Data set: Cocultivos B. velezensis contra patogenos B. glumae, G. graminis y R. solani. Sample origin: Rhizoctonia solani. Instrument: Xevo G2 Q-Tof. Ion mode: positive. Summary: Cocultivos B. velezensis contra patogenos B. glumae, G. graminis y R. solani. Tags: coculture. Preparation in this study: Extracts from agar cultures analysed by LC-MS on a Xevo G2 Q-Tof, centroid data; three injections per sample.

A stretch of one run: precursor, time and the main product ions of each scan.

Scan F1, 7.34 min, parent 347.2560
117.062	5
118.069	6
132.085	23
134.099	5
144.086	11
145.093	6
158.100	11
159.110	7
174.133	100
175.135	14
317.210	7
347.254	9

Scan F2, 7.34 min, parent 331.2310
124.064	5
159.102	11
170.104	8
171.105	10
174.144	5
199.146	9
208.135	6
211.876	39
217.976	6
275.168	9
300.168	23
301.177	100
302.183	18
315.183	7
315.201	15
315.254	5
316.185	8
317.206	12

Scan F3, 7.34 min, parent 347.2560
117.060	5
118.070	10
132.085	31
144.085	14
145.092	5
158.102	9
159.108	12
174.133	100
175.137	12
317.206	9
347.255	9

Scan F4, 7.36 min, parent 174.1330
91.058	10
103.059	6
106.068	4
115.060	14
117.061	28
118.067	22
127.059	12
128.065	5
130.069	22
131.078	11
132.086	12
143.064	5
143.080	4
144.084	100
145.091	13
158.101	28
159.108	7

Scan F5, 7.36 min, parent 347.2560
117.063	8
118.068	5
132.084	32
144.084	9
145.093	6
158.101	12
159.107	14
174.133	100
175.136	12
317.213	8
332.236	5
347.253	7

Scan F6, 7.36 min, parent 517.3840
132.083	8
144.083	3
174.133	56
517.381	100

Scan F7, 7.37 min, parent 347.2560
117.063	4
118.067	8
130.071	8
132.085	27
144.085	14
145.092	12
146.086	4
158.102	8
159.108	21
166.082	5
174.132	100
174.165	7
175.136	18
317.200	5
317.228	6
347.258	8

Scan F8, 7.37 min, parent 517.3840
132.085	2
174.132	36
517.383	100

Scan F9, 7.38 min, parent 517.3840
132.086	3
158.101	1
159.109	1
174.133	17
175.138	1
517.381	100

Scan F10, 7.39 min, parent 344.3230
70.070	18
88.079	40
91.061	5
95.091	8
106.089	79
118.070	6
132.084	33
134.101	5
144.085	26
145.095	6
146.101	6
158.103	6
159.112	14
174.134	100
175.135	4
275.169	5
283.272	4
317.207	10

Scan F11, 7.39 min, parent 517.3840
118.063	2
159.112	1
174.134	19
175.135	1
517.382	100

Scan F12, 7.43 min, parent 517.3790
132.088	1
133.105	1
174.134	27
250.137	2
269.819	2
456.799	1
475.817	2
517.382	100

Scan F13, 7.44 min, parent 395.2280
107.093	4
117.063	4
124.072	6
141.958	4
147.115	4
151.145	5
153.052	4
158.965	9
174.164	4
175.078	21
191.112	10
192.113	7
249.097	5
265.185	4
274.141	4
305.288	8
323.188	4
395.233	100

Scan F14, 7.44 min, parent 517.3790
107.051	2
130.067	2
132.083	3
159.107	1
174.133	22
175.053	2
186.007	1
204.084	1
220.116	1
274.130	4
314.128	2
328.182	1
331.234	2
383.772	5
421.788	5
441.789	1
476.819	1
517.383	100

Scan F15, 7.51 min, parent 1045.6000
139.045	1
199.096	1
200.114	1
230.097	1
259.129	1
287.148	1
288.162	1
331.181	1
375.210	1
507.287	1
595.607	1
596.338	1
611.356	1
771.669	1
772.501	1
850.482	1
1045.607	100

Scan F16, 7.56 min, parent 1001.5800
156.081	1
186.084	1
287.150	1
315.177	1
419.232	1
463.263	1
464.261	1
523.277	1
551.315	1
567.310	1
597.378	1
666.312	1
1001.580	100

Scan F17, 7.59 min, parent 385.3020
79.058	4
114.088	8
133.096	6
147.054	6
155.090	4
157.088	4
167.993	5
200.138	6
214.174	8
230.887	9
236.240	4
244.149	4
273.202	4
276.939	5
287.852	7
353.248	9
357.246	12
385.296	100

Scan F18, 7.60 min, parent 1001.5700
140.081	2
155.073	1
171.068	1
197.091	1
200.107	1
215.090	2
230.106	1
258.143	1
360.206	1
435.235	1
442.312	2
463.269	1
479.259	1
489.536	1
615.515	2
800.463	1
966.465	1
1001.575	100

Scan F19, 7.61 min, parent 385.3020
167.996	2
180.996	2
184.120	3
186.094	2
212.120	2
214.170	2
218.050	2
249.097	4
285.145	2
285.868	3
287.861	6
288.849	2
311.255	2
339.052	2
356.234	2
357.229	10
361.232	7
385.300	100

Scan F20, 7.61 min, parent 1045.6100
140.084	1
215.094	1
243.122	1
257.153	1
260.122	2
271.154	1
287.122	1
332.127	1
348.188	1
419.221	1
465.087	1
507.295	1
596.346	1
623.861	1
702.038	1
929.753	1
1045.603	100

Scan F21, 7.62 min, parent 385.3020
67.058	1
85.070	2
95.089	3
113.095	4
119.090	1
131.095	2
147.073	2
149.099	2
182.120	2
197.084	1
198.133	2
214.164	11
236.182	2
287.857	7
288.857	2
334.200	2
340.317	1
385.299	100

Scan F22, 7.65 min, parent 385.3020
83.090	4
95.056	4
95.090	4
96.088	5
100.084	4
156.989	16
165.118	8
175.114	6
184.080	7
199.144	5
270.850	6
285.156	7
287.855	9
328.238	6
342.278	5
355.695	5
357.241	10
385.301	100

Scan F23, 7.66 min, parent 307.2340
79.060	12
81.076	10
83.054	12
91.058	12
93.073	10
95.083	9
103.059	6
105.076	7
109.069	100
121.070	8
135.049	13
161.097	18
207.879	8
209.879	98
210.882	8
227.892	40
238.025	11
258.977	8

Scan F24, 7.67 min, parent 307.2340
55.063	8
69.067	11
81.073	8
91.058	18
95.051	11
104.061	7
109.069	85
119.090	14
121.069	8
135.051	12
161.103	13
192.872	13
207.886	11
209.878	100
210.888	11
227.890	35
240.026	8
258.985	10

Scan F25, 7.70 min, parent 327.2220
80.979	5
81.066	5
103.063	4
157.072	10
198.934	8
209.881	100
210.875	9
211.875	8
227.890	41
245.899	6
253.094	5

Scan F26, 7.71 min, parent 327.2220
93.071	5
114.103	10
120.091	4
123.996	6
209.881	100
211.877	5
227.890	58
228.888	10
245.898	12
268.918	6
315.192	5

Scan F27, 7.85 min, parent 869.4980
155.072	1
184.111	1
200.107	1
214.123	1
214.843	1
227.128	2
230.125	1
243.131	4
244.128	1
257.147	2
287.152	3
331.184	2
391.195	1
391.214	1
419.245	3
493.760	1
780.219	2
869.500	100

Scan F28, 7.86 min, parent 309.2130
118.081	5
135.048	15
146.077	12
161.104	30
209.880	100
210.873	6
210.887	19
211.873	6
226.920	6
227.892	20
228.897	9
245.896	5

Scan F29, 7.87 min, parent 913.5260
112.052	2
171.066	1
185.086	1
199.102	2
200.107	1
214.119	1
227.133	1
230.120	1
243.124	1
271.160	1
287.153	3
301.159	1
347.193	1
463.258	3
463.328	1
479.254	1
603.526	1
913.523	100

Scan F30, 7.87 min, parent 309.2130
69.000	9
77.045	8
105.035	5
105.072	9
107.054	6
131.089	4
135.048	31
146.079	7
161.101	38
161.129	5
209.879	100
210.885	23
211.877	23
227.891	46
228.890	12
229.894	6
250.913	4

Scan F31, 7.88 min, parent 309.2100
118.082	4
135.049	25
146.075	6
161.102	31
166.075	10
209.878	100
210.879	13
211.879	5
227.890	48
250.904	4

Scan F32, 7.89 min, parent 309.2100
91.058	8
107.065	9
115.056	4
135.050	49
146.077	12
161.102	35
162.103	9
192.875	9
209.879	100
210.881	23
227.889	35
228.889	8
245.888	4
246.903	7

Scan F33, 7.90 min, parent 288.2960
70.070	18
77.038	18
91.058	100
92.062	19
95.055	5
106.090	6
109.063	5
135.030	5
156.101	6
177.074	6
271.234	6
271.300	6
288.300	5

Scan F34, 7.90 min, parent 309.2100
133.110	6
135.048	31
146.082	4
161.101	42
162.098	4
209.878	100
210.880	21
211.881	9
227.887	36
228.893	8
245.896	8
251.026	4
280.172	4

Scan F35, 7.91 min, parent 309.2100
107.051	12
118.077	6
135.049	51
144.081	5
146.074	4
161.101	55
162.106	6
177.062	4
209.880	100
210.882	12
211.870	4
227.890	44
228.887	4
229.893	5
245.887	5
245.908	5

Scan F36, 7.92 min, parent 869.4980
155.067	2
170.098	1
171.067	1
199.097	2
200.117	2
214.122	1
227.138	1
230.119	1
243.126	2
271.155	1
287.152	1
303.147	3
331.178	3
347.173	1
391.205	1
419.237	2
420.226	1
869.497	100

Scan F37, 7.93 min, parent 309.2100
77.044	6
118.080	5
135.038	8
135.053	25
146.077	10
161.101	24
162.101	8
209.881	100
210.876	26
212.010	11
227.890	60
228.893	7
245.902	12
250.910	5
269.928	5

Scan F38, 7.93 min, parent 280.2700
67.057	17
77.042	24
79.058	44
81.074	73
83.091	21
84.085	12
91.058	71
93.074	31
95.089	100
97.107	8
105.072	32
107.090	10
109.105	29
119.090	22
121.107	10
147.118	10
161.136	13
198.936	8

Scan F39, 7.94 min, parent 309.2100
77.045	7
92.028	8
105.073	8
107.057	5
115.060	9
118.082	5
135.048	29
136.051	7
161.101	61
177.061	5
194.868	6
209.878	100
210.883	13
211.876	15
227.890	34
245.904	18
251.892	13
268.936	6

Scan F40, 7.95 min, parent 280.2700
69.075	23
77.043	13
79.058	31
81.074	100
83.091	18
91.057	39
93.074	40
95.090	87
97.105	14
103.058	18
105.074	32
107.091	13
109.106	24
119.090	32
121.106	18
133.106	20
147.121	13
149.132	17

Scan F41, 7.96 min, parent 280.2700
67.059	19
69.075	22
77.040	18
79.050	15
79.058	34
81.073	100
83.087	36
91.056	55
93.075	28
95.089	74
97.105	9
105.072	37
107.090	14
109.106	26
110.108	9
119.089	10
133.107	13
147.127	16

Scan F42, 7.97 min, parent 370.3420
70.068	10
81.072	10
83.089	8
88.080	77
95.089	8
106.090	100
287.856	4
309.286	9
352.338	21
353.334	4

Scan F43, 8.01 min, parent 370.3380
69.073	6
70.070	15
79.059	12
88.078	100
93.075	9
95.090	13
105.142	5
106.090	99
107.093	5
153.077	4
245.856	6
275.203	7
287.853	16
288.867	11
324.338	6
352.339	7
353.331	5

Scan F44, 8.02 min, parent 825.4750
155.073	2
156.076	3
186.093	2
199.100	4
200.105	3
215.094	2
243.129	3
271.154	3
287.152	5
331.183	2
365.200	16
391.203	3
425.224	47
426.222	4
825.471	100

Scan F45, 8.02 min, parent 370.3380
70.069	11
79.059	5
88.080	39
89.076	4
95.090	8
106.090	100
109.104	4
113.968	10
119.092	5
137.104	5
158.875	11
172.112	4
173.128	5
309.291	10

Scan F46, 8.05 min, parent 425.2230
67.060	9
81.074	12
91.060	6
93.073	12
173.092	14
207.071	37
208.070	10
209.083	7
209.142	6
281.141	100
282.151	6
309.131	8
327.143	14
327.161	8
365.197	81
366.206	27
369.172	6
425.221	19

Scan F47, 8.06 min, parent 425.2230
139.006	10
149.132	6
155.055	8
207.065	48
208.068	14
279.049	7
281.143	100
309.134	18
315.078	5
315.206	6
319.315	15
324.341	8
330.836	6
347.816	6
365.195	34
366.196	16
367.205	8
425.225	35

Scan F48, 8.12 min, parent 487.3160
81.036	10
91.062	58
94.044	96
103.053	34
109.027	100
110.034	16
135.123	14
145.102	15
149.109	11
181.083	10
181.094	30
185.133	22
214.094	29
219.135	10
221.168	11
238.179	10
241.086	10
331.219	30

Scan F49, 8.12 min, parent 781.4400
111.046	4
112.059	1
121.057	2
127.036	1
155.068	4
155.082	2
156.084	2
171.065	4
186.086	3
200.104	4
215.098	2
227.131	2
243.120	7
257.144	2
331.179	4
347.175	2
771.452	2
781.444	100

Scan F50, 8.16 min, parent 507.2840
93.040	4
149.034	5
168.112	5
174.127	5
190.126	5
210.122	6
211.113	6
256.261	9
265.133	6
274.113	4
276.118	5
283.182	9
308.139	5
324.162	5
408.791	5
438.734	4
467.331	12
507.282	100

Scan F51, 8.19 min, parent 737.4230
111.047	3
126.074	2
127.041	4
155.073	4
156.080	5
170.094	3
186.091	7
199.101	7
215.094	3
236.156	5
259.120	5
271.160	2
287.154	12
303.149	2
333.215	2
337.171	2
474.384	3
737.416	100

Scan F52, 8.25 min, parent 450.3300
88.027	72
91.061	90
109.107	37
116.056	37
165.132	36
168.000	45
174.129	51
197.073	61
201.164	43
243.087	100
271.320	36
277.038	36
293.189	36
305.827	36
350.810	39
360.147	100
360.333	66
361.224	40

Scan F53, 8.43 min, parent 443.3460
73.046	5
79.063	3
127.011	4
157.112	3
173.136	2
184.118	2
184.131	4
217.957	3
239.164	2
284.157	2
290.184	2
295.251	4
339.083	2
348.833	4
349.817	5
402.299	4
430.282	3
443.343	100

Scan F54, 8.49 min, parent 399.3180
86.010	3
97.102	5
98.988	3
111.088	3
125.005	6
129.022	6
184.085	11
185.083	4
205.057	3
215.153	5
217.123	4
231.124	4
236.867	11
282.297	6
283.779	3
287.813	8
395.244	3
399.318	100

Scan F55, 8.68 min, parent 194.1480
115.058	30
116.066	14
117.064	13
118.065	15
130.069	68
131.078	33
132.083	21
143.077	100
144.085	51
145.091	14
156.086	41
157.095	16
158.101	83
159.104	13
170.103	32
172.120	19
184.119	50
185.124	22

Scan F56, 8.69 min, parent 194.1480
89.042	21
90.051	29
115.058	45
117.061	57
118.067	29
130.069	95
131.078	59
132.084	20
143.078	100
144.085	62
156.085	52
157.094	32
158.099	61
159.109	28
170.101	36
171.108	27
184.117	86
185.123	25

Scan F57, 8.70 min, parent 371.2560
339.196	12
340.199	24
341.208	14
342.215	5
355.228	100
356.227	49
357.238	8
357.706	5
371.255	19

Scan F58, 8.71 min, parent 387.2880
184.117	13
198.134	30
199.141	96
200.142	11
214.166	41
215.168	12
315.192	9
329.213	12
341.209	18
342.216	22
343.226	11
355.225	84
356.231	56
357.241	100
358.239	13
371.254	61
372.262	23
387.292	17

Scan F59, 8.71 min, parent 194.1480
115.056	30
117.061	56
118.065	12
130.070	100
131.078	25
143.076	71
144.085	66
156.085	38
157.089	36
158.101	71
159.104	12
168.085	13
170.101	37
171.107	23
172.116	22
182.101	16
184.117	41
185.121	17

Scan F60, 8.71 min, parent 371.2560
339.195	13
340.198	21
341.204	18
342.207	5
355.224	100
356.232	59
357.234	7
371.257	18

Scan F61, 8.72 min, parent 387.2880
184.117	13
198.134	32
199.140	100
200.143	9
214.166	40
215.167	9
287.858	8
329.214	10
341.211	23
342.214	21
355.224	60
356.229	52
357.241	74
358.225	13
358.248	8
371.256	49
372.261	42
387.289	26

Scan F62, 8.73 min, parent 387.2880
158.100	10
184.117	26
198.131	34
199.141	80
200.142	8
214.164	38
215.167	11
340.202	16
341.213	15
342.217	20
343.217	8
355.226	77
356.230	63
357.238	100
358.246	22
371.256	53
372.265	28
387.290	28

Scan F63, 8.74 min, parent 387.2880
184.117	21
198.133	59
199.140	100
200.142	19
214.165	46
215.170	10
329.207	10
340.204	12
341.214	24
342.216	17
355.225	80
356.231	70
357.239	96
358.242	36
371.256	90
372.262	38
373.264	8
387.288	29

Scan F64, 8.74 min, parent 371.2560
339.194	11
340.198	19
341.207	14
342.215	4
355.225	100
356.229	43
357.235	7
371.258	17

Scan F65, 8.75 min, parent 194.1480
115.057	36
117.062	56
128.065	19
130.070	80
131.078	29
132.084	17
142.072	17
143.077	94
144.085	58
156.085	34
157.094	39
158.102	100
170.103	43
171.108	17
172.116	16
182.101	19
184.118	66
185.121	23

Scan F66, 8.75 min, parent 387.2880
158.102	6
184.117	22
198.133	37
199.140	100
200.146	11
214.164	36
315.193	12
329.201	8
341.206	19
342.216	16
355.225	64
356.231	56
357.240	80
358.244	18
371.256	55
372.262	27
373.261	8
387.289	19

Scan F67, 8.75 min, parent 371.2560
339.193	13
340.199	20
341.208	14
342.206	5
355.224	100
356.229	54
357.239	10
371.256	23

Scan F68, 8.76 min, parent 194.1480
115.057	54
117.062	70
130.070	99
131.077	56
132.082	18
142.068	15
143.078	85
144.085	81
156.086	45
157.094	45
158.101	100
159.106	16
168.086	23
170.100	49
171.109	29
172.119	22
184.116	82
185.124	38

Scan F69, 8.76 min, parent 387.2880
157.092	9
158.103	5
184.117	15
198.134	36
199.140	98
200.144	12
214.165	43
329.211	7
340.205	6
341.210	21
342.214	20
355.224	68
356.231	62
357.239	100
358.243	21
371.257	57
372.262	30
387.289	32

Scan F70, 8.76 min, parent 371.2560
339.191	10
340.199	18
341.209	16
342.211	5
355.226	100
356.231	63
357.234	12
371.259	17

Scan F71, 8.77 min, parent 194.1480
115.057	35
117.062	48
128.063	13
130.070	73
131.075	41
132.084	20
142.071	13
143.077	100
144.084	65
145.090	12
156.085	49
157.093	41
158.101	73
170.102	38
171.107	16
172.117	16
184.117	75
185.124	21

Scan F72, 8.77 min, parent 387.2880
184.117	17
198.132	45
199.141	100
200.144	11
214.164	33
215.174	9
315.191	7
329.211	11
341.210	35
342.215	26
343.224	9
355.225	80
356.231	70
357.239	88
358.243	24
371.256	57
372.258	30
387.288	25

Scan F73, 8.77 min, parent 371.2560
339.198	10
340.198	24
341.210	15
355.225	100
356.233	57
357.233	8
371.257	14

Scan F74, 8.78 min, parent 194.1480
115.057	42
117.062	47
129.071	18
130.069	100
131.076	36
132.085	16
142.070	16
143.077	100
144.085	70
156.085	47
157.093	35
158.100	78
168.085	15
170.100	43
171.106	23
172.116	27
184.117	56
185.122	31
